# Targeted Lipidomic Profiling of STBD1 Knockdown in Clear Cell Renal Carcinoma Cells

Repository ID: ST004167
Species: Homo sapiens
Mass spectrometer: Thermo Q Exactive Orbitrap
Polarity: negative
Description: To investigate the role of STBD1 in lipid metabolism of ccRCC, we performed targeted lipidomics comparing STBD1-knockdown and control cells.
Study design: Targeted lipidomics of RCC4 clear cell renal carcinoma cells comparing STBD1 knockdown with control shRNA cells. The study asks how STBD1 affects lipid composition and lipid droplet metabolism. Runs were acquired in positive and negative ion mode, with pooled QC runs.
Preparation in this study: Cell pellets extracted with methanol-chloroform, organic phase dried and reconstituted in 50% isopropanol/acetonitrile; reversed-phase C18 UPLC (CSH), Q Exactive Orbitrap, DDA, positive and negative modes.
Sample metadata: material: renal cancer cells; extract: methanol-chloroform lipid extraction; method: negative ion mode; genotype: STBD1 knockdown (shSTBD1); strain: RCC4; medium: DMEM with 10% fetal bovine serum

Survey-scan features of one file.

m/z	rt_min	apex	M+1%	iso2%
851.7892	13.43	2.7e4	-	-
758.6444	13.43	2.6e4	-	-
366.8752	13.43	2.2e4	-	-
918.8075	13.43	2.1e4	-	-
594.8430	13.43	2.0e4	-	-
211.0975	13.43	2.0e4	-	-
850.8208	13.43	1.9e4	-	-
306.9380	13.43	1.9e4	-	-
531.8844	13.43	1.8e4	-	-
667.5144	13.43	1.8e4	-	-
730.8205	13.43	1.7e4	-	-
395.9090	13.43	1.6e4	-	-
429.8604	13.43	1.6e4	-	-
511.8854	13.43	1.5e4	-	-
698.7991	13.43	1.3e4	-	-
241.9465	13.43	1.3e4	-	-
723.6268	13.46	1.4e5	-	-
820.6141	13.46	1.0e5	-	-
742.5564	13.46	4.9e4	-	-
738.6645	13.46	3.3e4	-	-
822.6189	13.46	2.3e4	-	-
702.6190	13.48	1.1e5	-	-
712.6497	13.48	1.1e5	44	-
740.5576	13.48	5.1e4	-	-
729.6374	13.48	4.5e4	-	-
840.6500	13.48	3.8e4	-	-
704.6160	13.48	3.6e4	-	-
243.9531	13.48	3.1e4	-	-
248.9840	13.48	3.1e4	-	-
714.5417	13.54	1.4e5	47	106
938.6925	13.54	8.9e4	59	-
887.6946	13.54	4.3e4	-	-
980.7786	13.54	3.2e4	-	-
970.7507	13.54	1.5e4	-	-
814.6349	13.57	6.2e4	56	-
700.6021	13.57	5.7e4	52	-
710.6312	13.57	5.7e4	-	-
435.8946	13.57	1.7e4	-	-
882.6233	13.57	1.7e4	-	-
727.6224	13.57	1.7e4	-	-
792.6089	13.57	1.5e4	-	-
443.3022	13.57	1.3e4	-	-
1046.7745	13.59	1.0e5	72	32
784.6241	13.59	8.8e4	42	-
1114.7614	13.59	3.3e4	61	-
732.6291	13.59	2.3e4	-	-
852.6109	13.59	2.0e4	-	-
810.6423	13.59	1.8e4	54	-
560.8095	13.59	1.4e4	-	-
1465.9698	13.59	1.4e4	-	-
341.2703	13.59	1.4e4	-	-
744.5562	13.59	1.3e4	-	-
712.6301	13.62	1.4e4	-	-
671.5658	13.71	7.2e4	-	-
225.8972	13.71	2.2e4	-	-
217.8655	13.71	1.6e4	-	-
322.9143	13.71	1.6e4	-	-
861.7078	13.71	1.4e4	-	-
760.6234	13.71	1.3e4	-	-
713.5761	13.73	1.1e5	48	-
703.5469	13.73	2.3e4	-	-
730.5667	13.73	2.0e4	-	-
716.8427	13.73	2.0e4	-	-
1085.7799	13.73	1.7e4	68	-
499.3649	13.73	1.6e4	-	-
511.8537	13.73	1.4e4	-	-
786.6395	13.76	5.4e4	51	-
739.5918	13.76	1.5e4	-	-
275.8800	13.76	1.4e4	-	-
386.8628	13.76	1.3e4	-	-
824.7712	13.79	3.5e4	-	-
265.8512	13.79	1.9e4	-	-
267.8483	13.79	1.6e4	-	-
335.8916	13.79	1.3e4	-	-
422.8372	13.79	1.3e4	-	-
708.6527	13.82	6.7e4	49	-
692.8545	13.82	1.6e4	-	-
698.6236	13.84	6.8e4	-	-
725.6430	13.84	3.2e4	-	-
207.8365	13.84	1.5e4	-	-
942.7178	13.87	8.9e4	58	-
872.7205	13.90	9.5e4	53	-
699.6270	13.90	7.7e4	55	-
796.6143	13.90	5.8e4	52	24
862.6908	13.90	5.2e4	-	-
1006.7863	13.90	3.5e4	72	-
890.6853	13.90	3.0e4	58	-
718.5559	13.90	2.8e4	-	-
1010.7071	13.90	2.4e4	62	-
638.8258	13.90	2.4e4	-	-
279.8570	13.90	2.0e4	-	-
792.6167	13.90	1.7e4	-	-
205.8395	13.90	1.6e4	-	-
888.7264	13.90	1.2e4	-	-
1120.6651	13.90	1.2e4	-	-
823.7669	13.93	6.6e4	-	-
850.7851	13.93	3.9e4	-	-
782.6890	13.93	2.9e4	-	-
825.7659	13.93	2.7e4	-	-
202.9394	13.93	2.2e4	-	-
255.8224	13.93	2.0e4	-	-
309.2078	13.93	1.3e4	-	-
754.5726	13.95	1.2e5	-	-
916.7022	13.95	1.2e5	57	15
757.5737	13.95	6.9e4	-	-
986.7566	13.95	2.7e4	-	-
558.8122	13.95	1.8e4	-	-
299.9195	13.95	1.2e4	-	-
854.6648	13.98	1.5e5	56	-
922.6532	13.98	3.7e4	-	-
718.8562	14.01	5.2e4	-	-
255.2330	14.01	5.2e4	-	-
1037.7798	14.01	3.7e4	-	-
269.1551	14.01	3.3e4	-	-
254.9169	14.01	3.1e4	-	-
390.8921	14.01	2.2e4	-	-
243.1966	14.01	2.1e4	-	-
806.6190	14.03	1.3e5	-	-
694.6984	14.03	1.2e5	-	-
733.6458	14.03	1.2e5	66	-
668.6122	14.03	8.8e4	65	31
901.7105	14.03	8.5e4	-	-
776.5434	14.03	7.7e4	-	-
886.6085	14.03	7.5e4	62	-
724.8735	14.03	7.2e4	-	-
1011.7631	14.03	6.1e4	81	-
714.8446	14.03	5.9e4	-	-
954.5954	14.03	5.8e4	-	-
339.2333	14.03	5.3e4	-	-
792.8618	14.03	5.1e4	-	-
459.8848	14.03	3.6e4	-	-
213.0765	14.03	3.3e4	-	-
241.1807	14.03	3.1e4	-	-
985.7485	14.03	3.0e4	-	-
400.9096	14.03	2.8e4	-	-
286.8621	14.03	2.7e4	-	-
329.2337	14.03	2.6e4	-	-
624.8670	14.03	2.4e4	-	-
587.8282	14.03	2.4e4	-	-
244.8880	14.03	2.2e4	-	-
678.6411	14.06	1.6e5	38	-
773.4945	14.06	1.3e5	40	54
1032.6122	14.06	1.2e5	48	-
646.8572	14.06	1.0e5	-	-
1100.5994	14.06	6.4e4	87	-
1022.5820	14.06	5.4e4	-	-
1168.5851	14.06	5.3e4	-	-
436.8777	14.06	4.8e4	-	-
239.1288	14.06	4.1e4	-	-
984.6892	14.06	4.0e4	-	-
860.8485	14.06	4.0e4	-	-
322.9047	14.06	3.7e4	-	-
640.8411	14.06	3.4e4	-	-
326.2209	14.06	3.4e4	-	-
251.1641	14.06	3.4e4	-	-
213.1495	14.06	3.3e4	-	-
1090.5680	14.06	3.3e4	-	-
1365.9767	14.06	3.2e4	-	-
219.0872	14.06	3.2e4	-	-
246.8125	14.06	2.9e4	-	-
605.8894	14.06	2.9e4	-	-
840.7904	14.06	2.9e4	-	-
458.8667	14.06	2.5e4	-	-
576.8647	14.06	2.4e4	-	-
239.0925	14.06	2.1e4	-	-
213.1131	14.09	3.6e4	-	-
537.9016	14.09	3.4e4	-	-
215.1650	14.09	2.8e4	-	-
1265.9829	14.09	2.4e4	-	-
850.7849	14.17	3.3e4	-	-
737.6429	14.17	2.8e4	-	-
798.8085	14.17	1.2e4	-	-
248.9838	14.20	2.7e4	-	-
825.7661	14.20	2.2e4	-	-
947.7733	14.22	2.5e4	-	-
511.8851	14.25	1.3e4	-	-
440.8902	14.28	1.5e4	-	-
867.7164	14.28	1.3e4	-	-
739.6587	14.31	8.6e4	-	-
836.6461	14.31	7.7e4	70	-
756.5889	14.31	4.1e4	-	-
982.7940	14.33	1.4e5	78	-
972.7653	14.33	7.4e4	61	73
1050.7810	14.33	3.1e4	-	-
488.8857	14.33	1.5e4	-	-
708.6522	14.36	1.1e5	-	-
876.7076	14.36	9.7e4	55	-
698.6236	14.36	9.6e4	53	-
1004.7706	14.36	2.2e4	-	-
254.9267	14.36	1.8e4	-	-
740.8478	14.36	1.6e4	-	-
531.8843	14.36	1.5e4	-	-
725.8777	14.36	1.2e4	-	-
764.6396	14.39	1.4e5	57	-
785.5401	14.39	7.1e4	-	-
650.6459	14.39	4.9e4	-	-
782.8323	14.39	4.3e4	-	-
521.9140	14.39	2.6e4	-	-
778.5588	14.39	2.6e4	-	-
594.8434	14.39	2.4e4	-	-
1048.7574	14.39	2.3e4	-	-
716.8422	14.39	2.2e4	-	-
498.9148	14.39	2.2e4	-	-
395.9089	14.39	2.1e4	-	-
562.8241	14.39	2.0e4	-	-
784.8307	14.39	1.8e4	-	-
365.8881	14.39	1.7e4	-	-
788.5443	14.39	1.6e4	-	-
209.0819	14.39	1.4e4	-	-
335.8917	14.39	1.4e4	-	-
698.7997	14.39	1.4e4	-	-
859.6929	14.39	1.3e4	-	-
564.8211	14.39	1.3e4	-	-
233.9306	14.39	1.3e4	-	-
1008.8096	14.41	1.2e5	75	27
980.7704	14.41	6.9e4	53	-
998.7797	14.41	6.7e4	65	67
248.9866	14.41	3.0e4	-	-
1076.7954	14.41	3.0e4	-	-
854.8310	14.41	1.7e4	-	-
776.8154	14.41	1.7e4	-	-
438.8745	14.41	1.7e4	-	-
630.8123	14.41	1.5e4	-	-
529.8700	14.41	1.4e4	-	-
508.8772	14.41	1.4e4	-	-
599.8718	14.41	1.3e4	-	-
463.8965	14.41	1.3e4	-	-
730.8204	14.41	1.3e4	-	-
248.9783	14.44	6.7e4	-	-
851.7893	14.44	2.4e4	-	-
530.8684	14.44	1.4e4	-	-
322.9143	14.44	1.2e4	-	-
740.6784	14.47	2.5e4	-	-
1006.7845	14.47	2.1e4	77	-
725.6427	14.52	1.1e5	51	-
822.6300	14.52	8.6e4	56	22
742.5732	14.52	5.6e4	-	-
744.5718	14.52	5.0e4	-	-
728.6338	14.52	3.8e4	-	-
738.6631	14.52	3.2e4	62	-
842.6659	14.52	2.9e4	63	-
1012.7746	14.52	2.9e4	-	-
241.1082	14.55	1.3e4	-	-
281.2127	14.55	1.2e4	-	-
375.8785	14.63	1.4e4	-	-
669.6206	14.66	6.6e4	-	-
1013.7787	14.72	2.0e4	-	-
1014.7868	14.74	3.7e4	50	-
1039.7947	14.74	3.0e4	87	50
971.7530	14.74	1.4e4	-	-
988.7753	14.77	4.5e4	-	-
710.6679	14.80	6.7e4	-	-
789.7249	14.80	4.0e4	-	-
700.6392	14.83	7.4e4	-	-
727.6582	14.83	3.1e4	-	-
1012.7209	14.83	2.9e4	46	-
938.7592	14.83	2.5e4	74	-
970.7493	14.83	1.8e4	-	-
506.8620	14.83	1.5e4	-	-
944.7333	14.85	1.0e5	57	18
670.6288	14.85	8.0e4	55	-
680.6570	14.85	6.3e4	-	-
918.7169	14.85	3.4e4	59	-
1080.7092	14.85	1.6e4	-	-
924.6685	14.88	4.4e4	55	-
992.6562	14.88	2.7e4	64	-
283.2283	14.88	1.3e4	-	-
774.6759	14.91	2.8e4	-	-
673.8762	14.91	1.9e4	-	-
1060.6438	14.91	1.7e4	-	-
836.6451	14.94	1.5e5	61	22
756.5883	14.94	9.3e4	45	93
908.7785	14.94	1.3e4	-	-
331.1768	14.94	1.2e4	-	-
662.8313	14.96	1.6e4	-	-
764.7718	14.99	1.8e4	-	-
982.7854	15.07	7.1e4	73	25
1036.8421	15.07	1.7e4	-	-
1074.8123	15.07	1.4e4	-	-
1008.8009	15.10	5.7e4	71	-
774.8007	15.10	1.9e4	-	-
1371.9354	15.10	1.6e4	86	-
653.8184	15.10	1.3e4	-	-
741.6739	15.16	7.3e4	-	-
1397.9499	15.16	3.4e4	-	-
692.8535	15.16	1.6e4	-	-
1419.9328	15.16	1.3e4	-	-
673.4818	15.18	1.7e4	-	-
1445.9485	15.21	1.8e4	-	-
1423.9665	15.24	5.6e4	63	-
736.6842	15.24	2.0e4	-	-
352.9114	15.24	1.3e4	-	-
1041.8107	15.26	1.5e4	-	-
726.6550	15.26	1.4e4	-	-
1449.9811	15.29	4.7e4	76	-
1471.9627	15.29	1.9e4	-	-
710.8259	15.29	1.4e4	-	-
1042.8180	15.32	1.8e4	-	-
1412.9714	15.38	1.4e4	-	-
226.9625	15.38	1.3e4	-	-
966.7895	15.40	4.2e4	67	-
1437.9793	15.40	1.8e4	-	-
820.7401	15.43	2.3e4	-	-
738.6982	15.43	1.7e4	-	-
210.0769	15.43	1.3e4	-	-
946.7473	15.46	2.3e4	-	-
1373.9485	15.46	2.1e4	106	-
426.8488	15.46	1.2e4	-	-
968.8019	15.48	1.4e4	-	-
1399.9646	15.51	1.0e5	88	38
750.6989	15.51	3.5e4	-	-
1421.9485	15.51	3.2e4	92	-
972.7640	15.51	1.9e4	63	-
1489.9360	15.51	1.5e4	69	-
342.2370	15.51	1.2e4	-	-
1447.9626	15.54	7.4e4	91	-
1515.9493	15.54	2.7e4	104	-
1102.8640	15.54	2.3e4	52	-
1506.9215	15.54	1.5e4	-	-
209.0817	15.54	1.2e4	-	-
1473.9784	15.57	7.2e4	95	-
1010.8157	15.57	6.7e4	57	-
1080.8593	15.57	2.3e4	-	-
1609.9519	15.57	1.6e4	68	-
1476.9967	15.57	1.5e4	-	-
1541.9657	15.59	2.9e4	79	-
1090.8863	15.59	2.6e4	-	-
1532.9381	15.59	1.8e4	59	-
1116.9024	15.59	1.5e4	-	-
1413.9812	15.65	3.0e4	88	-
666.5104	15.67	2.9e4	-	-
271.1555	15.67	1.4e4	-	-
742.6856	15.70	1.9e4	-	-
496.8333	15.70	1.3e4	-	-
1439.9962	15.73	3.5e4	96	-
1461.9787	15.73	1.6e4	-	-
721.8048	15.73	1.3e4	-	-
317.8307	15.78	2.2e4	-	-
343.2494	15.78	1.3e4	-	-
1401.9802	15.81	8.5e4	88	42
1423.9625	15.81	3.1e4	111	-
1507.9346	15.81	1.6e4	94	-
552.1209	15.81	1.5e4	-	-
1449.9778	15.84	1.2e5	90	-
219.8452	15.84	1.0e5	-	-
1517.9663	15.84	4.4e4	67	35
1543.9805	15.84	3.9e4	115	31
795.5951	15.84	3.7e4	53	54
1375.9632	15.84	2.9e4	60	-
1611.9674	15.84	2.4e4	73	-
1585.9547	15.84	2.1e4	95	-
1533.9497	15.84	2.1e4	95	105
667.5141	15.84	1.5e4	-	-
1491.9522	15.84	1.2e4	-	-
1475.9931	15.86	1.4e5	92	46
805.6242	15.86	5.4e4	-	-
806.6264	15.86	4.8e4	41	-
474.2864	15.86	2.5e4	-	-
1480.0223	15.89	3.3e4	92	-
279.8569	15.89	2.4e4	-	-
1082.8733	15.91	9.6e4	69	43
1160.8901	15.91	2.8e4	-	-
266.1516	15.91	1.3e4	-	-
1092.9020	15.94	1.3e5	74	-
1118.9185	15.94	1.1e5	84	-
1108.8895	15.94	8.1e4	65	59
1415.9950	15.94	2.0e4	137	-
1442.0117	15.97	4.3e4	91	43
1463.9971	15.97	1.9e4	105	-
762.7737	16.00	1.8e4	-	-
536.8843	16.02	2.5e4	-	-
473.2830	16.05	7.2e4	-	-
315.8338	16.05	3.0e4	-	-
488.8856	16.05	1.6e4	-	-
284.1740	16.05	1.3e4	-	-
1430.0112	16.08	1.1e5	90	40
1451.9931	16.08	5.9e4	64	-
1425.9784	16.08	4.8e4	131	-
1493.9666	16.08	2.2e4	73	-
1377.9796	16.08	2.0e4	88	-
216.7804	16.08	1.9e4	-	-
474.3101	16.08	1.4e4	-	-
1613.9832	16.08	1.4e4	-	-
1510.9536	16.08	1.4e4	-	-
461.8820	16.08	1.3e4	-	-
1403.9959	16.10	1.4e5	82	42
1478.0093	16.10	7.6e4	78	-
1095.9178	16.10	2.9e4	-	-
780.7457	16.10	2.8e4	-	-
1535.9644	16.10	2.1e4	-	-
313.2021	16.10	2.0e4	-	-
1545.9979	16.10	1.9e4	125	-
212.7854	16.10	1.4e4	-	-
426.8484	16.10	1.2e4	-	-
1561.9588	16.13	1.6e4	-	-
519.8401	16.16	1.3e4	-	-
832.7593	16.16	1.3e4	-	-
431.2596	16.18	1.8e4	-	-
830.7619	16.18	1.2e4	-	-
636.8283	16.21	5.1e4	-	-
